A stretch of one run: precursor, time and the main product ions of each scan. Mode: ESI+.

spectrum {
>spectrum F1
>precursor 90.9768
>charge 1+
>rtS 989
|MZ|int|
|---:|---:|
|65.9651|999|
|65.9869|102|
|68.4512|59|
|84.4773|59|
|66.0021|28|
}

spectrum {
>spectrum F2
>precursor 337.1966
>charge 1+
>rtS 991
|MZ|int|
|---:|---:|
|337.1990|999|
|150.0993|919|
|180.1098|889|
|212.2022|729|
|219.8945|462|
|219.1325|460|
|193.0798|444|
|185.1523|426|
|164.0095|367|
|307.1845|314|
|299.1015|302|
|64.9754|281|
|249.1492|268|
|138.0124|253|
|263.0748|200|
|160.0841|188|
|90.9766|178|
|211.1436|173|
}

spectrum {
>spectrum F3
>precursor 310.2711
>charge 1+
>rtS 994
|MZ|int|
|---:|---:|
|310.2666|999|
|271.1116|743|
|292.1940|336|
|90.9760|318|
|135.0805|239|
|126.0931|231|
|136.0804|202|
|280.1672|193|
|279.1522|161|
|175.1107|150|
|187.0218|87|
|88.0079|65|
|210.1792|61|
|135.1099|36|
}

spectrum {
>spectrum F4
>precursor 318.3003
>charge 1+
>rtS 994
|MZ|int|
|---:|---:|
|318.2977|999|
|256.2621|451|
|257.2669|365|
|88.0766|200|
|189.0878|167|
|300.2866|119|
|146.1072|117|
|80.9488|99|
|102.0910|88|
|199.1667|84|
|211.8846|71|
|70.0680|71|
|186.1029|60|
|269.8579|57|
|251.1187|55|
|259.2716|36|
|256.3110|32|
|115.0570|26|
}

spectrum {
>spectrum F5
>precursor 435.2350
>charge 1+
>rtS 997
|MZ|int|
|---:|---:|
|435.2354|999|
|404.2385|455|
|350.1108|384|
|379.2068|325|
|307.9048|315|
|377.2287|312|
|220.9360|300|
|335.1765|293|
|253.1406|257|
|195.0186|251|
|412.2210|248|
|381.1533|226|
|350.2031|223|
|303.1503|209|
|392.1790|207|
|405.2493|207|
|367.8134|176|
|188.8714|174|
}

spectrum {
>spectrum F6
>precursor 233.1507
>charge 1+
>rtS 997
|MZ|int|
|---:|---:|
|127.0074|999|
|84.9593|838|
|111.0424|703|
|118.9221|243|
|189.0696|164|
|165.0297|161|
|114.9002|108|
|127.0450|97|
|84.9861|81|
|99.0283|81|
|127.0720|66|
|118.9410|49|
|111.0875|49|
|85.0117|38|
}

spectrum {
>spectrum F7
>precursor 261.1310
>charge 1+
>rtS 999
|MZ|int|
|---:|---:|
|261.1313|999|
|133.0822|140|
|123.0788|140|
|62.9802|107|
|70.9797|102|
|163.9220|99|
|202.0771|63|
|203.0976|58|
|72.0850|55|
|193.0135|54|
|68.9595|17|
|103.1276|14|
|133.1201|12|
|63.0005|8|
|202.1171|7|
}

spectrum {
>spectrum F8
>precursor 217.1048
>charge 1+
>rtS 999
|MZ|int|
|---:|---:|
|121.0639|999|
|111.0430|914|
|113.9369|746|
|80.9482|702|
|107.0490|570|
|128.9460|507|
|160.0762|484|
|120.0168|455|
|164.1157|341|
|135.9531|257|
|111.0901|70|
|128.9829|43|
|80.9796|42|
|135.9848|29|
|111.1010|29|
|121.1276|29|
|113.9915|28|
}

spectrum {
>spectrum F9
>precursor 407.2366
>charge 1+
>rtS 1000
|MZ|int|
|---:|---:|
|407.2331|999|
|90.9763|852|
|377.2306|411|
|283.1174|372|
|133.0841|344|
|135.0419|319|
|85.9954|311|
|280.9404|295|
|225.1066|280|
|181.0815|279|
|165.0531|252|
|82.9450|229|
|362.1655|216|
|294.1717|200|
|365.2361|196|
|290.0485|177|
|376.2121|172|
|87.0429|163|
}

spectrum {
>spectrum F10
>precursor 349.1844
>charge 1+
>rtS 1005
|MZ|int|
|---:|---:|
|349.1836|999|
|247.0906|279|
|150.0874|189|
|276.2296|169|
|178.0703|165|
|291.7830|155|
|277.1371|150|
|235.1288|145|
|261.2305|107|
|169.8969|99|
|314.2421|98|
|267.0290|83|
|227.7668|55|
|331.8141|38|
|320.3749|38|
|339.9327|34|
|276.2970|12|
|150.1269|11|
}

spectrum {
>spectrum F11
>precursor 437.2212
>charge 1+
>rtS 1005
|MZ|int|
|---:|---:|
|352.1492|999|
|381.1511|691|
|382.1524|377|
|353.1514|289|
|337.1217|261|
|200.0645|213|
|169.0468|198|
|96.9190|135|
|305.1758|113|
|90.9771|105|
|364.9445|104|
|237.1069|88|
|269.9623|83|
|173.1338|83|
|203.1014|74|
|255.2046|74|
|397.1201|72|
|247.1274|68|
}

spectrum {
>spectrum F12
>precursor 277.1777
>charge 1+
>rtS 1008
|MZ|int|
|---:|---:|
|277.1760|999|
|188.9136|611|
|83.0873|507|
|193.1559|505|
|149.0207|433|
|80.9487|412|
|115.0050|252|
|175.1386|236|
|184.2054|140|
|151.1233|81|
|149.0557|36|
|149.0821|29|
|68.0719|27|
|193.2222|22|
|195.2032|21|
}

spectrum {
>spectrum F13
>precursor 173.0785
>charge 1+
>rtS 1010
|MZ|int|
|---:|---:|
|147.0885|999|
|132.8999|730|
|146.0846|663|
|90.9752|520|
|88.0127|500|
|134.9280|199|
|60.9616|191|
|147.1198|129|
|146.9193|84|
|146.1313|82|
|132.9468|69|
|91.0005|44|
|147.1540|39|
}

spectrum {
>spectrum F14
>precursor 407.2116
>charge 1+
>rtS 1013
|MZ|int|
|---:|---:|
|150.0637|999|
|207.1002|881|
|290.7847|840|
|333.1657|703|
|377.2278|593|
|389.2571|496|
|160.0413|483|
|249.1405|371|
|249.0889|365|
|389.1939|349|
|105.0671|341|
|271.2797|332|
|205.1221|325|
|372.2156|264|
|80.9467|262|
|350.1249|260|
|304.8876|241|
|377.6973|234|
}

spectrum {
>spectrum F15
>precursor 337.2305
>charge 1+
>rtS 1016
|MZ|int|
|---:|---:|
|305.2078|999|
|214.9169|424|
|155.0677|362|
|205.0825|322|
|235.0481|320|
|137.0148|287|
|80.9452|270|
|255.9389|235|
|263.1692|170|
|276.1594|93|
|305.2519|66|
|209.0560|66|
|305.6834|66|
|299.0251|58|
|306.1349|52|
|321.0540|42|
|309.3191|35|
}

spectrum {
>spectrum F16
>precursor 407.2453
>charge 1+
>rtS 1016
|MZ|int|
|---:|---:|
|253.9245|999|
|120.9542|981|
|377.2252|895|
|222.0754|530|
|268.1236|522|
|190.0956|499|
|176.1044|485|
|366.2310|407|
|369.1822|402|
|391.2350|387|
|160.0445|341|
|212.0855|338|
|391.1732|312|
|189.0890|310|
|193.0847|274|
|325.0834|272|
|182.0844|272|
|223.0689|271|
}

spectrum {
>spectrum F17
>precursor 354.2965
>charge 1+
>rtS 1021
|MZ|int|
|---:|---:|
|354.2992|999|
|90.9765|833|
|169.1221|553|
|83.0833|535|
|265.1400|509|
|311.0124|368|
|80.9462|355|
|81.0667|350|
|242.8606|311|
|62.9818|253|
|240.2299|224|
|309.1683|190|
|240.2572|170|
|325.1978|144|
|155.1402|142|
|203.1022|127|
|336.0836|101|
|214.9930|99|
}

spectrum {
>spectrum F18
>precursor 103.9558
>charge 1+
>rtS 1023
|MZ|int|
|---:|---:|
|60.9855|999|
|62.9816|447|
|61.0305|79|
|95.0429|65|
|63.0053|32|
}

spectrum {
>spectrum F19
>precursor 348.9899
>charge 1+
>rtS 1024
|MZ|int|
|---:|---:|
|136.0630|999|
|242.2468|821|
|205.0848|764|
|203.1009|606|
|120.0880|542|
|319.1855|440|
|123.0424|435|
|274.9801|358|
|333.1931|246|
|317.1021|221|
|159.1165|212|
|338.2214|198|
|319.1509|187|
|210.8907|186|
|184.9776|157|
|286.8998|149|
|282.9004|146|
|235.8826|69|
}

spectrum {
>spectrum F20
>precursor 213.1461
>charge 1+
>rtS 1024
|MZ|int|
|---:|---:|
|156.1697|999|
|84.9586|937|
|71.0844|892|
|114.1105|825|
|128.0005|607|
|199.0398|543|
|161.1121|297|
|96.0869|211|
|156.1947|154|
|85.8634|139|
|107.9558|138|
|107.0504|89|
|199.0850|75|
|85.0052|65|
|84.9892|49|
|128.0489|42|
|107.0612|41|
|206.1882|41|
}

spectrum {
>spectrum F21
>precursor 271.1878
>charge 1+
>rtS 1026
|MZ|int|
|---:|---:|
|271.1856|999|
|123.0803|531|
|131.0821|327|
|186.2230|242|
|155.8901|212|
|186.0652|181|
|68.9928|140|
|195.1370|134|
|239.1580|133|
|145.9292|129|
|164.8741|128|
|233.1822|73|
|232.8832|55|
|187.2225|26|
|224.7473|26|
|123.1295|26|
|155.9252|24|
|164.9091|21|
}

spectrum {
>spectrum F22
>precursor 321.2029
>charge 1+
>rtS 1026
|MZ|int|
|---:|---:|
|321.2036|999|
|289.1562|326|
|209.0870|252|
|230.9546|198|
|236.1325|191|
|299.3155|184|
|199.0863|173|
|201.1244|165|
|277.1710|151|
|155.0111|132|
|189.0011|65|
|285.0399|64|
|301.6919|59|
|97.9911|39|
|289.2022|38|
|303.1907|35|
|289.2261|25|
|251.0195|24|
}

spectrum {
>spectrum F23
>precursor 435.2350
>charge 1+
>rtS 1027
|MZ|int|
|---:|---:|
|435.2360|999|
|90.9776|523|
|391.1767|411|
|287.1258|373|
|378.2275|271|
|369.1378|253|
|277.1411|248|
|277.1798|236|
|233.1178|229|
|158.9630|217|
|352.1479|211|
|242.1101|199|
|393.2243|186|
|153.0517|161|
|365.1953|152|
|265.1375|144|
|349.0990|133|
|252.9030|127|
}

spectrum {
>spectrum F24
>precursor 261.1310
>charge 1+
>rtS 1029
|MZ|int|
|---:|---:|
|261.1313|999|
|91.0539|176|
|202.1223|134|
|80.0476|131|
|246.1107|114|
|150.0904|86|
|81.0531|66|
|244.2279|59|
|65.9615|29|
|81.9223|29|
|171.0576|24|
|80.0719|14|
|99.0725|7|
|150.1369|6|
|246.1786|6|
}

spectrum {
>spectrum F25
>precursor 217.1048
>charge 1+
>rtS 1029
|MZ|int|
|---:|---:|
|111.0397|999|
|70.0734|745|
|217.1021|693|
|90.9749|689|
|176.1061|656|
|136.9853|426|
|147.1138|321|
|197.2129|205|
|69.0657|107|
|111.1016|52|
|176.1497|45|
|111.0778|43|
|91.0038|42|
|176.1750|35|
}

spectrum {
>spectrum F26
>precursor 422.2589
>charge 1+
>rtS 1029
|MZ|int|
|---:|---:|
|422.2582|999|
|90.9770|156|
|123.0403|58|
|62.9833|41|
|282.0739|34|
|212.1080|33|
|267.1114|33|
|236.1300|31|
|283.1536|29|
|220.9313|28|
|376.1728|27|
|348.2474|26|
|389.3063|26|
|334.9909|26|
|94.0643|24|
|208.1038|23|
|310.2681|21|
|286.9126|21|
}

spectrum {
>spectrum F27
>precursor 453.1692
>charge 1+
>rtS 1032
|MZ|int|
|---:|---:|
|273.1426|999|
|320.1186|969|
|393.0824|627|
|94.0394|575|
|421.2520|491|
|387.0972|442|
|96.9211|440|
|214.8774|397|
|200.1659|372|
|228.9719|357|
|252.8768|356|
|261.8651|350|
|120.0059|329|
|287.1634|323|
|156.0149|289|
|109.0258|286|
|129.9868|283|
|322.1691|253|
}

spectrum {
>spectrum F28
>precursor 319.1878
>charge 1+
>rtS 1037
|MZ|int|
|---:|---:|
|319.1891|999|
|125.0615|411|
|94.0625|387|
|173.1742|255|
|265.0922|233|
|147.9021|183|
|279.0870|160|
|221.2250|111|
|174.0387|105|
|260.1967|101|
|182.8919|80|
|260.8745|79|
|293.1444|68|
|185.1480|68|
|135.0768|52|
|150.9606|50|
|279.1270|37|
|112.9030|26|
}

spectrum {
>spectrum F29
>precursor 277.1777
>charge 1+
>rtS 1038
|MZ|int|
|---:|---:|
|189.0381|999|
|100.9895|969|
|119.0845|948|
|145.0186|842|
|80.9476|800|
|185.0404|790|
|140.1063|749|
|97.0628|736|
|164.9309|723|
|99.0422|697|
|184.9732|644|
|233.1503|631|
|151.9595|569|
|204.8803|563|
|95.0880|519|
|233.0650|394|
|180.0660|318|
|168.0927|286|
}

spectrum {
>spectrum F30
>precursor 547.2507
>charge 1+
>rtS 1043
|MZ|int|
|---:|---:|
|547.2516|999|
|362.8753|64|
|166.0880|63|
|308.1653|48|
|265.9590|48|
|375.2041|42|
|205.0969|33|
|212.0286|28|
|462.2447|27|
|469.2101|26|
|445.9964|22|
|365.2700|22|
|407.4531|20|
|135.1143|20|
|288.9166|20|
|471.2043|15|
|434.8783|15|
|519.3148|13|
}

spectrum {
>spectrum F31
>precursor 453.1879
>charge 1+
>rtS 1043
|MZ|int|
|---:|---:|
|453.1888|999|
|173.0771|115|
|376.8853|100|
|426.2499|86|
|89.0562|77|
|104.9887|64|
|131.1050|55|
|123.0423|41|
|80.9471|37|
|261.9482|35|
|409.2074|32|
|407.2440|29|
|437.2570|27|
|413.2619|26|
|198.8806|26|
|259.1281|23|
|107.8510|21|
|393.1471|14|
}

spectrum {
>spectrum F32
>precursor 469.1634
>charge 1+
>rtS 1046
|MZ|int|
|---:|---:|
|340.8616|999|
|124.0423|913|
|125.0958|730|
|226.0461|626|
|301.1792|585|
|182.0870|570|
|365.2733|553|
|86.0587|420|
|317.2694|358|
|314.0942|325|
|244.8360|282|
|351.3559|258|
|142.8231|196|
|353.1849|183|
|415.1148|171|
|467.3226|163|
|334.1257|138|
|307.2729|137|
}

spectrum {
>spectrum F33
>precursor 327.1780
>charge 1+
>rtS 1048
|MZ|int|
|---:|---:|
|327.1780|999|
|188.0995|153|
|241.9199|149|
|89.0565|143|
|281.2294|82|
|94.0352|70|
|295.1517|66|
|213.1046|55|
|145.0631|54|
|253.1422|53|
|226.2164|53|
|255.1124|28|
|296.2560|25|
|291.2335|25|
|291.2165|17|
|312.2811|16|
|113.0780|13|
|230.9218|12|
}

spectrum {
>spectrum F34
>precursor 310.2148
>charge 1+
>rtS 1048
|MZ|int|
|---:|---:|
|310.2141|999|
|233.1359|212|
|278.1774|107|
|109.0997|99|
|68.9715|78|
|252.1238|71|
|237.1084|60|
|163.1087|56|
|295.1547|53|
|67.0568|47|
|164.9272|44|
|308.1976|30|
|74.0923|26|
|76.0555|19|
|142.0969|17|
|233.2207|16|
|277.0750|16|
|154.8289|14|
}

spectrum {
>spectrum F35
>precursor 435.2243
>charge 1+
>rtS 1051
|MZ|int|
|---:|---:|
|435.2306|999|
|379.1732|385|
|381.1799|69|
|279.0825|58|
|366.3348|56|
|380.1679|54|
|217.0811|49|
|260.2388|41|
|164.9204|38|
|207.1261|37|
|289.1402|36|
|220.9339|34|
|377.3101|31|
|337.1360|31|
|390.9146|30|
|132.0794|30|
|82.9435|30|
|315.3029|29|
}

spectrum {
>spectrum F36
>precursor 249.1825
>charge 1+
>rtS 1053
|MZ|int|
|---:|---:|
|136.1227|999|
|161.8806|543|
|214.8590|426|
|175.1474|388|
|220.8594|301|
|136.1537|97|
|122.0521|52|
}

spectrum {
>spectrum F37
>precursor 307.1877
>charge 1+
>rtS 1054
|MZ|int|
|---:|---:|
|93.0683|999|
|96.9693|875|
|84.0432|578|
|233.0697|523|
|106.9506|345|
|264.0845|300|
|278.1696|269|
|277.1729|264|
|162.9993|126|
|236.7660|92|
|84.0715|58|
|97.0205|47|
|93.1227|41|
}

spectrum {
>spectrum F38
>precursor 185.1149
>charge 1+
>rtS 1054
|MZ|int|
|---:|---:|
|99.9695|999|
|84.9585|439|
|130.1588|432|
|144.8710|341|
|68.9423|339|
|98.9606|163|
|79.0514|160|
|99.1045|104|
|74.1016|60|
|100.0105|39|
|130.9250|39|
|68.9665|25|
|144.9060|24|
|84.9925|24|
}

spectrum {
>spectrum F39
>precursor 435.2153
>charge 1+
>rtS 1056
|MZ|int|
|---:|---:|
|379.1712|999|
|405.2216|549|
|168.1066|491|
|405.2605|490|
|124.1101|450|
|379.3278|440|
|337.1297|413|
|265.1057|410|
|176.1026|375|
|335.0222|317|
|167.0079|293|
|380.1756|290|
|245.0556|289|
|363.1940|277|
|368.2441|262|
|126.0916|238|
|403.2082|219|
|136.0744|200|
}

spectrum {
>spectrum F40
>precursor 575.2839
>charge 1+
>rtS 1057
|MZ|int|
|---:|---:|
|575.2825|999|
|385.2334|144|
|381.3108|123|
|280.9233|107|
|268.9399|88|
|534.2579|76|
|543.8264|65|
|517.2126|60|
|218.9221|48|
|309.1639|42|
|285.9617|41|
|250.1099|40|
|440.1710|40|
|429.0876|39|
|518.6334|33|
|411.3035|32|
|356.9058|32|
|304.8932|28|
}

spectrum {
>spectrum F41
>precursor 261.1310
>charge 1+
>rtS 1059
|MZ|int|
|---:|---:|
|261.1306|999|
|112.9890|223|
|80.0496|167|
|72.0820|120|
|80.9478|79|
|84.9591|31|
|113.0174|24|
|143.8285|13|
|113.0350|13|
|80.0871|7|
}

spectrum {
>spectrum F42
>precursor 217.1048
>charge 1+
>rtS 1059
|MZ|int|
|---:|---:|
|217.1046|999|
|97.9904|562|
|127.0062|435|
|164.0850|404|
|136.9296|380|
|155.0709|307|
|107.0835|297|
|72.0471|189|
|82.9428|165|
|206.9282|141|
|190.0610|116|
|127.0292|79|
|206.9418|56|
|191.1079|48|
|191.0261|48|
|210.9058|48|
|98.0269|45|
|81.0868|31|
}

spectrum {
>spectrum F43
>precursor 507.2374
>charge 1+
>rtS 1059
|MZ|int|
|---:|---:|
|507.2411|999|
|371.9564|212|
|191.1045|149|
|452.1960|133|
|253.0108|133|
|282.1283|117|
|439.0555|115|
|294.2364|103|
|314.8445|92|
|129.9881|92|
|375.2111|85|
|464.0891|79|
|477.7925|66|
|451.1880|61|
|145.9732|57|
|445.7709|54|
|419.2407|53|
|491.3043|52|
}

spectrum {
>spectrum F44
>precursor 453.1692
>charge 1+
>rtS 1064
|MZ|int|
|---:|---:|
|453.1686|999|
|90.9779|38|
|235.0941|17|
|83.0093|9|
|332.8702|9|
|319.1145|9|
|308.1935|9|
|382.0068|8|
|178.0992|7|
|275.0900|7|
|155.1052|6|
|277.8266|6|
|245.0482|5|
|273.1094|5|
}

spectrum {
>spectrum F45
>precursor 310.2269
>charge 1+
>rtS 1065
|MZ|int|
|---:|---:|
|239.2402|999|
|165.0896|927|
|240.2383|788|
|278.2074|691|
|245.0772|526|
|171.8558|400|
|271.0927|302|
|83.0092|281|
|280.1091|281|
|294.3156|251|
|239.8145|162|
|242.8040|145|
|241.1583|141|
|198.8900|131|
|279.1060|95|
|165.1320|70|
|171.8917|48|
|278.2675|29|
}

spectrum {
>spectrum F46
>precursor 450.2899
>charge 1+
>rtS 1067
|MZ|int|
|---:|---:|
|450.2899|999|
|293.1354|63|
|240.0918|57|
|80.9491|40|
|135.1158|39|
|272.1332|31|
|407.2260|29|
|301.1687|28|
|82.9434|26|
|155.0684|25|
|335.1733|23|
|246.9441|23|
|210.1852|23|
|419.2508|21|
|393.2111|21|
|240.2286|19|
|319.1248|19|
|351.2179|18|
}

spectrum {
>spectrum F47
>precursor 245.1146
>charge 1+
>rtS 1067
|MZ|int|
|---:|---:|
|112.9890|999|
|160.9890|689|
|110.9744|674|
|186.9041|668|
|98.9751|469|
|228.2290|375|
|188.0788|347|
|167.0021|271|
|205.1321|143|
|113.0170|132|
|105.0718|131|
|101.9851|119|
|237.9487|118|
|93.0558|94|
|165.0790|78|
|186.9846|63|
|100.9556|56|
|188.1137|56|
}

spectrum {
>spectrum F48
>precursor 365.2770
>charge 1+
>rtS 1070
|MZ|int|
|---:|---:|
|240.2308|999|
|126.0523|736|
|307.2725|591|
|365.2799|550|
|262.2112|463|
|233.0665|414|
|321.1193|273|
|308.2700|209|
|251.1033|209|
|347.1812|204|
|322.1274|195|
|101.0571|194|
|236.1350|177|
|166.0609|172|
|256.0805|165|
|327.0356|137|
|295.1469|134|
|308.1760|107|
}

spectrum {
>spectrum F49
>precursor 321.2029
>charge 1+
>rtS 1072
|MZ|int|
|---:|---:|
|321.2036|999|
|155.0303|125|
|188.1628|87|
|209.9378|76|
|189.0425|76|
|96.9219|69|
|286.1447|68|
|184.8877|37|
|157.8994|21|
|258.7677|18|
|66.0519|17|
|185.8872|17|
|256.8459|16|
|291.1045|14|
|269.7803|13|
|205.1205|13|
|155.0836|11|
|209.9771|9|
}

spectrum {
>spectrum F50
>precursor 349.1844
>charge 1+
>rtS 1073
|MZ|int|
|---:|---:|
|349.1860|999|
|135.0560|174|
|80.9487|147|
|259.1657|84|
|151.1070|83|
|90.9748|77|
|290.0314|74|
|188.9975|70|
|271.1202|69|
|186.9092|63|
|191.0887|53|
|310.7428|47|
|331.8066|40|
|294.7545|32|
|329.7079|29|
|266.8441|28|
|319.7544|27|
|259.2310|26|
}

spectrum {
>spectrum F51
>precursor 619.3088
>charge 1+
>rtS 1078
|MZ|int|
|---:|---:|
|619.3070|999|
|571.2740|69|
|396.1595|65|
|427.8848|58|
|485.8050|57|
|484.8352|57|
|151.0975|56|
|437.2107|56|
|500.3582|51|
|410.7624|43|
|429.1430|43|
|612.3272|41|
|345.9242|40|
|305.1937|40|
|341.1778|39|
|455.7286|39|
|349.8634|37|
|552.7932|29|
}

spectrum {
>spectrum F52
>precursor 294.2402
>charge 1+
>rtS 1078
|MZ|int|
|---:|---:|
|294.2362|999|
|161.1392|813|
|159.1134|546|
|83.0840|532|
|90.9767|475|
|123.1157|469|
|263.1269|400|
|126.0507|339|
|167.0311|234|
|81.0187|220|
|133.0671|121|
|239.2805|119|
|158.9594|117|
|196.0765|113|
|161.1690|99|
|198.0107|83|
|232.7317|58|
|166.8694|42|
}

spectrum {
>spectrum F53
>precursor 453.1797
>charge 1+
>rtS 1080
|MZ|int|
|---:|---:|
|312.1935|999|
|382.1921|998|
|288.1123|863|
|242.2650|688|
|96.9193|666|
|413.2638|527|
|308.2600|506|
|340.8925|480|
|303.1789|402|
|347.8792|394|
|169.0433|341|
|135.0780|313|
|378.2265|297|
|238.2327|280|
|451.2918|250|
|382.8203|247|
|172.0721|236|
|371.0502|236|
}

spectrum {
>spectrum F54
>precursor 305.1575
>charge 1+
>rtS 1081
|MZ|int|
|---:|---:|
|305.1588|999|
|86.9675|60|
|269.1893|54|
|287.1248|51|
|151.0719|45|
|222.1073|45|
|92.0556|42|
|90.9756|29|
|229.0843|24|
|147.1147|24|
|240.1225|24|
|260.8594|24|
|234.1057|16|
|160.9920|14|
|285.9508|6|
|151.1019|6|
|92.0740|6|
}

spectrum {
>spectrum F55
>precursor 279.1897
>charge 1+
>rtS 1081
|MZ|int|
|---:|---:|
|135.0477|999|
|221.0862|959|
|123.0400|832|
|279.1871|803|
|177.0878|737|
|262.1199|548|
|141.1266|448|
|80.9485|409|
|189.0423|369|
|179.0736|324|
|185.0365|189|
|82.9426|96|
|253.1915|80|
|177.1507|70|
|135.0938|50|
|221.1450|44|
|141.1777|38|
|262.1581|38|
}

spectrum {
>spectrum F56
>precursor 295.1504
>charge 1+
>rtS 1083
|MZ|int|
|---:|---:|
|295.1538|999|
|90.9765|952|
|202.0681|390|
|252.2543|362|
|251.1592|342|
|123.0420|334|
|257.0494|331|
|121.0985|240|
|83.0855|237|
|80.9476|224|
|254.1597|219|
|267.1794|193|
|170.1541|178|
|204.1053|159|
|265.0983|155|
|209.9339|155|
|209.1199|151|
|169.9246|141|
}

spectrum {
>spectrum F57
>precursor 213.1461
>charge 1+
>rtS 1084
|MZ|int|
|---:|---:|
|77.0405|999|
|127.9700|823|
|84.9594|663|
|140.9163|441|
|116.0841|217|
|77.0898|57|
|143.9233|57|
}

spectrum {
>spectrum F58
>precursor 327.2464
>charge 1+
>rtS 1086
|MZ|int|
|---:|---:|
|327.2463|999|
|254.8233|264|
|90.9756|253|
|254.9052|231|
|140.9804|209|
|221.9398|121|
|149.1328|112|
|181.0805|111|
|98.9072|71|
|95.0531|69|
|255.7673|52|
|184.1684|52|
|297.2610|38|
|191.2329|29|
|139.9478|26|
|308.0445|17|
|226.0834|14|
|207.1634|11|
}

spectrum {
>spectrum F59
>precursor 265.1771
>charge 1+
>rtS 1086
|MZ|int|
|---:|---:|
|85.9971|999|
|102.9946|780|
|231.0945|752|
|67.0547|716|
|208.1752|684|
|116.9835|590|
|133.0630|380|
|80.9553|249|
|246.2269|193|
|98.9846|137|
|104.0943|110|
|67.0780|91|
|70.0756|88|
|103.0292|60|
|86.0477|27|
}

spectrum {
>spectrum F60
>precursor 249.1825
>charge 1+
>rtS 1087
|MZ|int|
|---:|---:|
|91.0520|999|
|149.0244|769|
|177.0730|575|
|219.0987|517|
|211.0975|482|
|96.0601|430|
|121.0892|193|
|173.1304|183|
|93.9720|168|
|202.1219|144|
|191.0144|129|
|160.9480|121|
|194.0546|103|
|216.8999|96|
|150.0900|88|
|194.7660|65|
|68.0116|61|
|202.1417|44|
}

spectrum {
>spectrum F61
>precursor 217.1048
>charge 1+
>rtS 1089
|MZ|int|
|---:|---:|
|217.1036|999|
|72.0452|939|
|92.0504|585|
|106.0845|535|
|144.0864|530|
|93.0672|509|
|121.0894|306|
|157.0994|301|
|80.9452|252|
|160.0752|236|
|142.1567|121|
|72.0788|76|
|130.0040|41|
|93.0977|38|
}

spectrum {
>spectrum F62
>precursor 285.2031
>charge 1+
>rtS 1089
|MZ|int|
|---:|---:|
|285.2024|999|
|71.0843|257|
|115.9635|235|
|90.9754|232|
|266.9194|224|
|95.0850|200|
|71.0472|181|
|211.0934|158|
|76.9971|154|
|76.0738|117|
|80.9482|92|
|85.0991|88|
|145.8539|63|
|66.0947|46|
|266.9644|27|
|270.7511|18|
|211.1264|17|
|116.0244|14|
}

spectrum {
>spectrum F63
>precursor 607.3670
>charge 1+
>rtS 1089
|MZ|int|
|---:|---:|
|607.3649|999|
|573.3451|112|
|578.2794|90|
|422.2273|85|
|598.6367|84|
|174.9351|66|
|289.0202|60|
|270.9777|53|
|233.1135|50|
|133.0852|43|
|388.2205|42|
|336.9302|41|
|505.2358|37|
|561.1143|36|
|475.0934|34|
|563.0948|34|
|544.7762|33|
|549.2540|33|
}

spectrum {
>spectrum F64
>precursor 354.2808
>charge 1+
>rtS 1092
|MZ|int|
|---:|---:|
|90.9764|999|
|227.1465|599|
|128.0703|572|
|84.0822|560|
|84.9579|554|
|224.9513|362|
|322.1682|353|
|112.0373|338|
|139.1350|305|
|254.2797|265|
|240.8766|262|
|227.1231|258|
|321.0102|172|
|263.9995|165|
|153.0527|162|
|281.7663|107|
|276.1127|105|
|316.8724|91|
}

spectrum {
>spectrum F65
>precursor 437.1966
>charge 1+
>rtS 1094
|MZ|int|
|---:|---:|
|437.1940|999|
|141.0859|181|
|82.9464|177|
|121.0624|171|
|90.9746|164|
|174.9271|114|
|220.9318|112|
|108.0405|107|
|289.1419|105|
|126.0515|88|
|379.3317|82|
|66.0072|77|
|303.1190|66|
|377.2668|65|
|121.0292|62|
|198.1699|50|
|335.2772|50|
|360.8533|35|
}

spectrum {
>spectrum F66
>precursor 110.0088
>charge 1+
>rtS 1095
|MZ|int|
|---:|---:|
|65.0385|999|
|70.9807|933|
|69.9824|519|
|69.0769|368|
}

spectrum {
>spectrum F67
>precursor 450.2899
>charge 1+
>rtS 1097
|MZ|int|
|---:|---:|
|450.2907|999|
|90.9759|49|
|370.2989|40|
|265.1367|38|
|433.3727|37|
|85.9986|37|
|427.3046|36|
|433.3357|34|
|69.0320|32|
|297.0638|31|
|178.9581|30|
|350.2592|18|
|406.2244|17|
|235.1285|16|
|316.8709|15|
|237.1444|14|
|393.2243|10|
|448.3742|10|
}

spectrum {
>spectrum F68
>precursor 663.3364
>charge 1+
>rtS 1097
|MZ|int|
|---:|---:|
|663.3340|999|
|647.2969|125|
|648.3036|110|
|461.3015|94|
|265.9567|84|
|241.1054|77|
|537.0864|66|
|618.2052|64|
|368.3276|56|
|463.7964|55|
|253.0707|47|
|581.1593|37|
|457.2903|37|
|499.7146|34|
|265.9872|32|
|401.9373|31|
|528.8497|26|
|589.2594|25|
}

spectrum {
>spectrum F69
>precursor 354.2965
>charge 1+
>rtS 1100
|MZ|int|
|---:|---:|
|90.9754|999|
|112.0366|349|
|143.0528|317|
|138.0983|315|
|227.9082|268|
|145.0698|258|
|310.2684|250|
|171.1188|245|
|188.0850|223|
|144.0619|220|
|220.9373|218|
|251.8957|213|
|109.1006|204|
|309.2636|181|
|323.1793|180|
|341.1092|180|
|324.0403|179|
|126.0637|166|
}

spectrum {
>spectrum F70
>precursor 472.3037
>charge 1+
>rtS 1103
|MZ|int|
|---:|---:|
|472.3017|999|
|60.0796|96|
|368.7984|85|
|425.2518|74|
|442.8029|73|
|408.7664|65|
|385.2681|63|
|131.0806|62|
|339.8117|52|
|96.0883|45|
|424.0497|42|
|203.1127|42|
|329.2096|40|
|278.8890|39|
|341.4047|37|
|342.1868|34|
|382.4481|33|
|206.1699|30|
}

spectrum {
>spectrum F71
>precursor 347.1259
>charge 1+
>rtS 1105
|MZ|int|
|---:|---:|
|80.9492|999|
|291.1214|820|
|90.9765|788|
|136.0599|761|
|172.1159|659|
|310.3074|651|
|259.1652|250|
|225.1580|188|
|314.8320|185|
|236.9594|179|
|235.2356|167|
|345.0110|130|
|329.1844|128|
|80.9740|110|
|240.2290|104|
|310.3724|97|
|91.0097|77|
|225.1807|68|
}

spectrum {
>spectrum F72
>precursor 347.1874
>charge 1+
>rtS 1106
|MZ|int|
|---:|---:|
|291.1224|999|
|96.9208|691|
|205.0818|520|
|313.1033|501|
|247.0560|479|
|217.1530|469|
|133.0961|298|
|196.1961|278|
|317.1933|132|
|324.2071|127|
|204.2625|115|
|332.2267|114|
|314.0623|83|
|285.1454|72|
|80.9483|71|
|136.1796|66|
}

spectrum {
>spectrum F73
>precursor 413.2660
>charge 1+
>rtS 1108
|MZ|int|
|---:|---:|
|413.2631|999|
|278.8912|224|
|220.9344|191|
|301.1381|173|
|181.0470|170|
|91.0763|156|
|189.0125|155|
|158.0792|140|
|190.0178|136|
|399.3221|122|
|311.1417|88|
|350.2039|64|
|172.0230|58|
|80.9459|54|
|347.1242|54|
|370.1723|49|
|96.9230|45|
|319.3296|43|
}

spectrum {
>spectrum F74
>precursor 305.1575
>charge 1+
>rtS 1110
|MZ|int|
|---:|---:|
|305.1567|999|
|161.1337|143|
|193.0864|70|
|287.1989|28|
|121.1620|23|
|260.1294|16|
|290.2994|14|
|109.1053|12|
|143.8816|12|
|161.1750|11|
|161.2087|8|
|89.0029|7|
}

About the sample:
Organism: Homo sapiens
Instrument: 6540 Q-TOF LC/MS
Preparation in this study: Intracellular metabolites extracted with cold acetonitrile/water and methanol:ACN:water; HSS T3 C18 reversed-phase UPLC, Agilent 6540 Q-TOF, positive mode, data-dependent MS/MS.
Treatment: unstimulated control
Material: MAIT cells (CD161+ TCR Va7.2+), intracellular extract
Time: 16 h
Dataset: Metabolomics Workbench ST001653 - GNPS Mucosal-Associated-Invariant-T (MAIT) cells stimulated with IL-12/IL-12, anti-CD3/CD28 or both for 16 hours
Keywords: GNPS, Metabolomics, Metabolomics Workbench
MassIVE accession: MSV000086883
